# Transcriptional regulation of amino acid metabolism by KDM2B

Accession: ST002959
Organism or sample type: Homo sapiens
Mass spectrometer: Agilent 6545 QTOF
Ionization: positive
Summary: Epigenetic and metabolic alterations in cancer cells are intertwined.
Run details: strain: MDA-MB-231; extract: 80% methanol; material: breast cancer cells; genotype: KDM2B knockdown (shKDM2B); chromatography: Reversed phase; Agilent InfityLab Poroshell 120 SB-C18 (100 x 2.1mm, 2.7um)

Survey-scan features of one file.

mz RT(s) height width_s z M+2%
329.149 372 3.6e5 4 1 -
254.102 372 3.5e5 4 - -
155.070 373 1.8e5 72 - -
167.106 373 1.6e5 64 - -
168.980 373 1.5e5 231 - -
116.071 373 1.5e6 663 - -
136.989 373 8.5e5 316 - -
358.197 373 1.6e5 4 1 -
245.186 374 2.9e5 4 - -
653.305 375 9.6e5 4 2 -
413.141 375 2.7e5 4 1 -
213.111 375 1.9e5 62 - -
83.086 375 1.8e5 6 - -
295.128 376 6.8e5 4 1 -
263.142 377 3.6e5 4 - -
314.181 377 2.7e5 5 1 -
261.127 377 2.0e5 4 - -
248.034 378 1.4e5 4 - -
260.149 378 3.5e5 60 - -
328.232 378 2.9e5 11 1 -
306.154 378 1.8e5 57 1 -
283.174 379 7.0e5 14 1 -
295.093 380 5.6e5 4 1 -
221.577 380 5.2e5 4 2 -
185.080 380 2.6e5 75 - -
230.138 380 2.2e5 13 - -
232.117 380 2.1e5 26 1 -
192.051 380 2.1e5 3 - -
464.129 380 1.7e5 4 1 -
267.097 380 2.5e5 4 - -
409.208 383 6.2e5 4 1 -
136.075 384 6.2e5 5 - -
364.701 384 3.6e5 6 2 -
454.109 384 2.5e5 5 1 -
279.191 385 6.9e5 4 - -
259.133 385 1.7e5 4 - -
305.187 385 9.6e5 4 - -
91.039 388 3.1e5 141 - -
167.118 390 3.1e5 4 - -
701.334 390 3.5e5 4 2 -
185.974 390 2.9e5 228 - -
194.007 390 2.3e5 105 - -
341.116 390 2.1e5 4 1 -
235.180 391 8.8e5 14 1 -
251.665 393 1.0e6 4 2 -
392.181 393 6.7e5 4 1 -
502.324 393 3.0e5 4 1 -
786.163 393 2.9e5 11 1 9
1121.408 393 1.6e5 48 - -
301.186 396 3.2e5 5 2 -
180.101 396 2.9e5 7 - -
381.187 398 2.2e5 4 1 -
358.106 398 1.9e5 4 1 -
191.097 398 1.7e5 3 - -
1121.609 398 2.2e5 25 - -
332.206 399 5.8e5 30 1 -
304.175 400 6.4e5 62 - -
197.081 400 3.5e5 4 - -
442.592 401 6.0e5 5 3 -
91.054 401 5.6e5 4 1 -
663.386 402 1.6e5 4 2 -
190.107 403 5.9e5 5 - -
114.091 403 3.7e5 13 - -
1121.811 403 2.1e5 41 - -
287.080 404 1.1e6 19 - -
332.138 404 4.2e5 5 - -
276.143 404 4.0e5 58 - -
415.228 404 2.4e5 4 1 -
398.201 404 1.7e5 4 - -
149.117 405 4.8e5 4 - -
682.329 406 1.8e5 5 2 -
109.065 407 2.5e5 65 - -
186.112 407 1.7e5 7 - -
935.179 407 1.5e5 22 - -
169.086 408 5.9e5 36 - -
529.295 408 1.9e5 4 1 -
143.070 408 1.6e5 18 - -
97.101 409 4.7e5 3 - -
136.061 409 3.0e5 47 - -
130.159 409 1.5e5 6 - -
220.117 410 1.4e6 9 1 -
216.159 410 2.4e5 20 - -
111.080 411 4.3e5 57 - -
153.091 411 3.0e5 74 1 -
188.128 411 3.0e5 43 - -
202.053 411 2.3e5 3 - -
320.206 412 2.8e5 64 - -
1122.010 413 1.6e5 51 1 -
934.841 413 1.5e5 4 - -
332.206 413 4.4e5 14 - -
639.933 413 4.1e5 6 - -
640.132 413 3.8e5 5 - -
358.207 413 3.6e5 6 1 36
97.065 413 3.2e5 33 - -
609.271 413 3.2e5 5 1 -
935.009 413 1.7e5 9 - -
327.201 414 9.3e5 7 - -
372.258 414 4.5e5 6 1 -
202.085 414 3.9e5 3 - -
799.662 414 3.5e5 6 2 -
